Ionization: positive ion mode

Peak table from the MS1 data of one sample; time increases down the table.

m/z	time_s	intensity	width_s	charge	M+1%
384.346	999	1.2e1	5	-	-
537.513	1000	3.7e1	5	-	-
496.473	1000	2.7e1	5	-	-
710.663	1000	2.5e1	4	-	-
570.479	1000	2.3e1	4	-	-
341.262	1000	1.9e1	3	-	-
502.431	1000	1.3e1	6	-	-
638.644	1000	5.5e1	11	1	35
658.622	1000	5.0e1	5	-	-
512.515	1000	5.0e1	8	-	-
624.201	1000	3.2e1	5	-	-
146.982	1000	3.0e1	3	-	-
469.920	1000	2.6e1	7	-	-
615.137	1000	2.4e1	5	-	-
385.276	1000	1.5e1	5	-	-
610.173	1001	6.2e1	7	-	-
612.172	1001	3.3e1	9	-	-
586.529	1001	3.3e1	6	-	-
726.661	1001	2.0e1	4	-	-
481.241	1001	1.6e1	3	-	-
651.860	1001	9.1e0	8	-	-
644.609	1001	6.0e1	5	-	-
602.555	1001	5.1e1	6	-	-
579.558	1001	4.6e1	5	-	-
692.701	1001	4.0e1	9	-	-
718.715	1001	2.8e1	3	-	-
626.180	1001	1.7e1	6	-	-
504.452	1001	1.6e1	4	-	-
673.877	1001	1.6e1	6	-	-
635.616	1002	4.6e1	16	-	-
634.885	1002	3.3e1	4	-	-
279.154	1002	3.0e1	4	-	-
712.679	1002	2.5e1	6	-	-
401.927	1002	2.1e1	6	-	-
362.923	1002	6.0e1	19	-	-
520.478	1002	3.7e1	7	-	-
494.465	1002	3.7e1	19	-	-
784.572	1002	2.2e1	4	-	-
537.905	1002	1.7e1	7	-	-
507.477	1002	1.3e1	4	-	-
503.415	1002	1.0e1	4	-	-
708.602	1002	9.4e0	3	-	-
593.567	1003	5.5e1	3	-	-
623.611	1003	4.7e1	3	-	-
577.537	1003	4.3e1	6	-	-
688.662	1003	3.9e1	4	-	-
555.552	1003	2.7e1	4	-	-
629.562	1003	2.6e1	9	-	-
744.733	1003	1.8e1	3	-	-
105.955	1003	1.2e1	5	-	-
565.544	1003	4.8e1	8	-	-
508.475	1003	4.5e1	7	-	-
670.625	1003	4.4e1	4	-	-
633.592	1003	4.2e1	6	-	-
498.887	1003	3.9e1	5	-	-
525.511	1003	3.6e1	3	-	-
686.650	1003	3.5e1	5	-	-
443.323	1003	2.4e1	7	-	-
662.645	1004	6.0e1	12	-	-
595.589	1004	5.5e1	9	-	-
566.882	1004	4.0e1	21	-	-
684.629	1004	3.0e1	10	-	-
511.494	1004	2.6e1	6	-	-
545.463	1004	2.3e1	4	-	-
585.503	1004	2.2e1	5	-	-
760.735	1004	1.6e1	4	-	-
466.421	1004	1.5e1	5	-	-
681.585	1004	9.1e0	5	-	-
664.671	1004	5.8e1	4	-	-
652.662	1004	5.1e1	5	-	-
645.602	1004	4.4e1	6	-	-
549.508	1004	4.0e1	10	-	-
563.519	1004	3.5e1	5	-	-
631.581	1004	3.2e1	3	-	-
619.442	1004	1.9e1	6	-	-
102.126	1004	1.2e1	11	-	-
729.684	1004	9.6e0	5	-	-
674.646	1005	4.7e1	10	-	-
561.512	1005	3.1e1	13	-	-
611.623	1005	2.8e1	6	-	-
326.876	1005	2.0e1	6	-	-
265.959	1005	6.2e1	3	-	-
628.569	1005	4.7e1	7	-	-
731.712	1005	2.0e1	4	-	-
838.814	1005	1.9e1	4	-	-
710.670	1005	1.7e1	3	-	-
554.557	1006	6.4e1	11	-	-
570.582	1006	4.1e1	11	-	-
637.641	1006	3.0e1	5	-	-
716.688	1006	2.6e1	4	-	-
666.800	1006	1.8e1	8	-	-
553.543	1006	4.3e1	4	-	-
577.540	1006	4.3e1	9	-	-
688.646	1006	4.1e1	3	-	-
670.603	1006	2.9e1	6	-	-
341.259	1006	1.8e1	6	-	-
600.554	1007	4.1e1	4	-	-
407.330	1007	2.4e1	9	-	-
186.149	1007	1.9e1	4	-	-
699.636	1007	1.4e1	3	-	-
678.666	1007	5.3e1	14	-	-
589.530	1007	3.7e1	5	-	-
523.490	1007	3.5e1	21	-	-
704.696	1007	3.4e1	4	-	-
601.538	1007	3.1e1	5	-	-
599.509	1007	2.9e1	12	-	-
528.540	1007	2.8e1	9	-	-
401.935	1007	2.5e1	6	-	-
691.687	1007	2.3e1	3	-	-
802.780	1007	2.2e1	4	-	-
105.953	1007	1.2e1	5	-	-
692.699	1008	4.9e1	3	-	-
129.991	1008	3.2e1	6	-	-
673.642	1008	3.2e1	4	-	-
479.431	1008	1.2e1	4	-	-
660.634	1008	5.8e1	5	-	-
548.510	1008	5.7e1	9	-	-
539.520	1008	3.7e1	12	-	-
574.518	1009	5.9e1	4	-	-
658.613	1009	5.0e1	4	-	-
633.604	1009	4.4e1	11	-	-
146.981	1009	4.1e1	16	-	-
645.614	1009	3.4e1	10	-	-
572.511	1009	3.1e1	8	-	-
659.606	1009	2.8e1	9	-	-
541.552	1009	2.5e1	6	-	-
483.465	1009	1.9e1	5	-	-
136.022	1009	1.5e1	5	-	-
605.564	1009	6.0e1	3	-	-
560.514	1009	4.5e1	4	-	-
706.712	1009	3.2e1	10	-	-
698.648	1009	2.4e1	5	-	-
490.440	1009	1.4e1	3	-	-
536.510	1010	6.0e1	19	-	-
406.324	1010	5.8e1	5	-	-
621.602	1010	5.1e1	15	-	-
617.572	1010	3.6e1	6	-	-
486.491	1010	1.4e1	7	-	-
593.575	1010	6.2e1	11	-	-
602.557	1010	5.9e1	5	-	-
619.577	1010	5.0e1	7	-	-
670.617	1010	4.4e1	3	-	-
603.556	1010	4.4e1	17	-	-
591.553	1010	4.3e1	6	-	-
537.513	1010	3.5e1	5	-	-
522.493	1011	5.7e1	13	-	-
663.652	1011	4.2e1	7	-	-
586.525	1011	3.8e1	5	-	-
656.598	1011	3.7e1	6	-	-
558.492	1011	3.0e1	5	-	-
643.576	1011	2.8e1	6	-	-
728.710	1011	2.1e1	4	-	-
712.657	1011	2.1e1	4	-	-
514.518	1011	1.7e1	6	-	-
748.765	1011	1.6e1	7	-	-
751.505	1011	1.6e1	7	-	-
557.582	1011	1.3e1	5	-	-
401.289	1011	1.1e1	5	-	-
676.664	1011	5.6e1	3	1	56
690.680	1011	4.7e1	18	-	-
546.500	1011	4.3e1	6	-	-
637.640	1011	3.6e1	4	-	-
675.640	1011	2.8e1	4	-	-
613.535	1011	2.6e1	7	-	-
443.328	1011	2.6e1	5	-	-
654.576	1011	1.9e1	3	-	-
639.627	1012	3.2e1	4	-	-
518.467	1012	2.8e1	5	-	-
509.478	1012	2.6e1	7	-	-
533.470	1012	2.3e1	7	-	-
809.851	1012	1.5e1	5	-	-
111.018	1012	1.4e1	10	-	-
524.507	1012	5.8e1	13	-	-
614.544	1012	4.9e1	8	-	-
539.531	1012	3.9e1	11	-	-
702.671	1012	3.7e1	14	-	-
401.930	1012	2.3e1	3	-	-
575.388	1012	2.1e1	3	-	-
495.464	1012	1.9e1	6	-	-
661.473	1012	1.9e1	3	-	-
500.509	1012	1.8e1	8	-	-
186.145	1012	1.8e1	11	-	-
128.954	1012	1.0e1	3	-	-
444.344	1012	9.1e0	4	-	-
619.590	1013	4.3e1	7	-	-
600.531	1013	4.2e1	3	-	-
496.470	1013	3.6e1	6	-	-
494.458	1013	3.2e1	6	-	-
362.919	1013	5.3e1	4	-	-
692.683	1013	4.4e1	7	-	-
506.466	1013	3.3e1	10	-	-
598.609	1013	2.9e1	5	-	-
385.277	1013	1.7e1	3	-	-
466.427	1013	1.6e1	5	-	-
713.665	1013	1.1e1	5	-	-
602.548	1014	5.7e1	4	-	-
647.622	1014	3.7e1	5	-	-
659.614	1014	2.9e1	5	-	-
462.849	1014	1.6e1	6	-	-
136.017	1014	1.1e1	5	-	-
526.530	1014	5.0e1	5	-	-
553.536	1014	5.0e1	6	-	-
544.108	1014	3.4e1	4	-	-
480.438	1014	2.3e1	4	-	-
511.503	1014	2.1e1	5	-	-
530.834	1014	1.9e1	3	-	-
695.681	1014	1.8e1	6	-	-
627.539	1014	1.6e1	6	-	-
124.085	1014	9.1e0	7	-	-
217.103	1014	9.1e0	3	-	-
574.524	1015	5.5e1	7	-	-
664.657	1015	5.5e1	8	-	-
510.493	1015	5.2e1	6	-	-
628.579	1015	3.5e1	4	-	-
741.862	1015	1.7e1	4	-	-
672.624	1015	5.7e1	15	-	-
599.519	1015	2.5e1	4	-	-
714.680	1015	2.4e1	5	-	-
497.478	1015	2.0e1	6	-	-
686.424	1015	1.5e1	3	-	-
357.258	1015	1.4e1	4	-	-
763.499	1015	1.2e1	5	-	-
660.637	1016	6.1e1	3	-	-
605.574	1016	5.2e1	8	-	-
560.511	1016	4.5e1	7	-	-
566.889	1016	4.5e1	5	-	-
569.857	1016	1.2e1	4	-	-
553.546	1016	5.1e1	5	-	-
512.510	1016	4.9e1	11	-	-
591.554	1016	4.7e1	3	-	-
589.529	1016	4.2e1	11	-	-
520.477	1016	3.9e1	7	-	-
702.847	1016	3.8e1	7	-	-
586.523	1016	3.7e1	5	-	-
643.593	1016	2.8e1	5	-	-
530.454	1016	2.2e1	5	-	-
326.877	1016	2.1e1	5	-	-
569.454	1016	1.4e1	4	-	-
548.516	1017	5.6e1	5	-	-
617.563	1017	4.9e1	7	-	-
688.668	1017	4.6e1	5	-	-
686.633	1017	3.8e1	5	-	-
587.514	1017	3.5e1	4	-	-
770.843	1017	3.4e1	9	-	-
533.473	1017	3.3e1	8	-	-
698.646	1017	2.5e1	2	-	-
484.478	1017	2.3e1	11	-	-
505.432	1017	1.7e1	5	-	-
487.363	1017	2.8e1	7	-	-
716.700	1017	2.5e1	10	-	-
658.620	1018	5.4e1	8	-	-
674.646	1018	5.1e1	3	-	-
647.615	1018	4.2e1	4	-	-
563.512	1018	3.8e1	4	-	-
518.455	1018	2.9e1	10	-	-
384.342	1018	1.2e1	7	-	-
581.574	1018	4.9e1	12	-	-
567.550	1018	4.4e1	3	-	-
718.714	1018	3.6e1	8	-	-
102.086	1018	1.4e1	5	-	-
362.921	1019	6.3e1	3	-	-
577.539	1019	4.7e1	5	-	-
635.611	1019	3.7e1	6	-	-
341.269	1019	3.6e1	3	-	-
555.550	1019	3.0e1	6	-	-
549.502	1019	3.0e1	6	-	-
629.569	1019	2.5e1	3	-	-
838.829	1019	2.4e1	3	-	-
528.537	1019	2.3e1	6	-	-
478.428	1019	1.9e1	5	-	-
525.514	1019	3.5e1	3	-	-
532.481	1019	3.2e1	8	-	-
643.571	1020	2.8e1	5	-	-
340.536	1021	6.4e1	4	-	-
175.147	1021	2.5e1	3	-	-
392.305	1021	1.9e1	4	-	-
394.304	1021	2.0e1	4	-	-
105.952	1021	1.3e1	6	-	-
960.572	1022	6.3e1	8	-	-
407.327	1022	3.6e1	4	-	-
561.503	1022	3.6e1	3	-	-
558.497	1022	3.2e1	3	-	-
566.881	1022	5.8e1	6	-	-
698.667	1022	4.4e1	5	-	-
694.712	1022	3.6e1	4	-	-
542.550	1022	3.6e1	4	-	-
691.662	1022	3.0e1	5	-	-
571.492	1022	2.9e1	7	-	-
447.897	1022	2.1e1	8	-	-
504.440	1022	1.9e1	5	-	-
683.622	1022	1.7e1	5	-	-
695.523	1022	1.5e1	4	-	-
522.496	1023	5.6e1	4	-	-
565.541	1023	5.0e1	4	-	-
443.327	1023	3.3e1	10	-	-
714.671	1023	2.7e1	5	-	-
705.657	1023	2.4e1	6	-	-
495.463	1023	2.0e1	4	-	-
651.844	1023	1.4e1	3	-	-
672.632	1023	5.1e1	6	-	-
508.469	1023	4.6e1	6	-	-
686.652	1023	4.4e1	3	-	-
640.568	1023	3.5e1	3	-	-
507.458	1023	2.2e1	8	-	-
526.523	1024	6.0e1	6	-	-
651.653	1024	4.9e1	9	-	-
586.525	1024	4.5e1	4	-	-
653.646	1024	4.4e1	3	-	-
411.336	1024	3.2e1	6	-	-
655.568	1024	2.3e1	6	-	-
313.232	1024	2.1e1	4	-	-
748.732	1024	1.8e1	5	-	-
584.581	1024	5.4e1	5	-	-
645.591	1024	5.1e1	7	-	-
631.591	1024	4.6e1	8	-	-
659.628	1024	3.2e1	5	-	-
547.488	1024	3.2e1	3	-	-
524.513	1025	6.5e1	21	-	-
577.532	1025	6.1e1	4	-	-
512.509	1025	5.1e1	5	-	-
537.502	1025	5.0e1	6	-	-
587.515	1025	5.0e1	7	-	-
157.082	1025	4.9e1	24	-	-
718.709	1025	4.3e1	5	-	-
716.708	1025	4.2e1	5	-	-
691.679	1025	2.6e1	4	-	-
243.942	1025	2.5e1	4	-	-
464.418	1025	1.8e1	4	-	-
454.441	1025	1.7e1	6	-	-
107.968	1025	1.3e1	5	-	-
1045.751	1025	1.3e1	3	-	-
678.682	1025	5.3e1	4	-	-
649.637	1025	4.9e1	8	-	-
563.529	1025	4.5e1	4	-	-
625.641	1025	4.4e1	5	-	-
677.668	1025	4.4e1	6	-	-
494.464	1025	3.6e1	20	-	-
712.670	1025	3.3e1	4	-	-
802.755	1025	2.5e1	5	-	-
543.452	1025	2.4e1	5	-	-
355.277	1025	2.1e1	3	-	-
516.456	1025	1.9e1	5	-	-
485.372	1025	1.3e1	4	-	-
581.571	1026	6.5e1	6	-	-
607.588	1026	6.4e1	22	-	-
637.639	1026	5.7e1	10	-	-
686.639	1026	5.3e1	6	-	-
393.290	1026	4.6e1	6	-	-
535.488	1026	4.2e1	7	-	-
706.713	1026	3.7e1	7	-	-
703.563	1026	1.8e1	3	-	-
599.536	1026	3.7e1	3	-	-
482.460	1026	3.6e1	9	-	-
537.905	1026	3.2e1	6	-	-
497.477	1026	2.4e1	5	-	-
721.569	1026	2.3e1	7	-	-
102.089	1026	2.0e1	8	-	-
143.067	1026	1.7e1	7	-	-
603.557	1027	5.8e1	9	-	-
700.652	1027	5.2e1	8	-	-
611.616	1027	5.1e1	11	-	-
661.627	1027	4.9e1	11	-	-
668.616	1027	4.8e1	4	-	-
663.653	1027	4.4e1	6	-	-
629.574	1027	4.2e1	7	-	-
525.507	1027	4.0e1	5	-	-
504.448	1027	2.7e1	4	-	-
742.703	1027	2.5e1	7	-	-
694.604	1027	2.3e1	3	-	-
748.774	1027	1.5e1	3	-	-
565.542	1027	6.5e1	4	-	-
498.891	1027	5.5e1	5	-	-
631.586	1027	4.7e1	9	-	-
601.529	1027	4.6e1	9	-	-
572.512	1027	4.1e1	6	-	-
545.478	1027	2.4e1	5	-	-
170.098	1027	1.3e1	4	-	-
672.623	1028	6.4e1	12	-	-
656.595	1028	4.6e1	10	-	-
802.776	1028	3.8e1	3	-	-
506.459	1028	3.5e1	14	-	-
129.987	1028	3.2e1	23	-	-
103.955	1028	2.7e1	18	-	-
561.508	1028	4.3e1	6	-	-
696.643	1028	3.6e1	3	-	-
399.304	1028	3.6e1	5	-	-
498.503	1028	3.4e1	3	-	-
509.488	1028	2.6e1	8	-	-
368.383	1028	2.3e1	6	-	-
464.419	1028	1.9e1	3	-	-
583.875	1028	1.7e1	3	-	-
515.886	1028	1.4e1	4	-	-
526.520	1029	6.3e1	6	-	-
567.556	1029	6.2e1	20	-	-
510.499	1029	6.2e1	6	-	-
546.491	1029	6.1e1	4	-	-
539.526	1029	5.5e1	13	-	-
702.665	1029	4.6e1	5	-	-
687.657	1029	4.2e1	3	-	-
703.673	1029	3.4e1	11	-	-
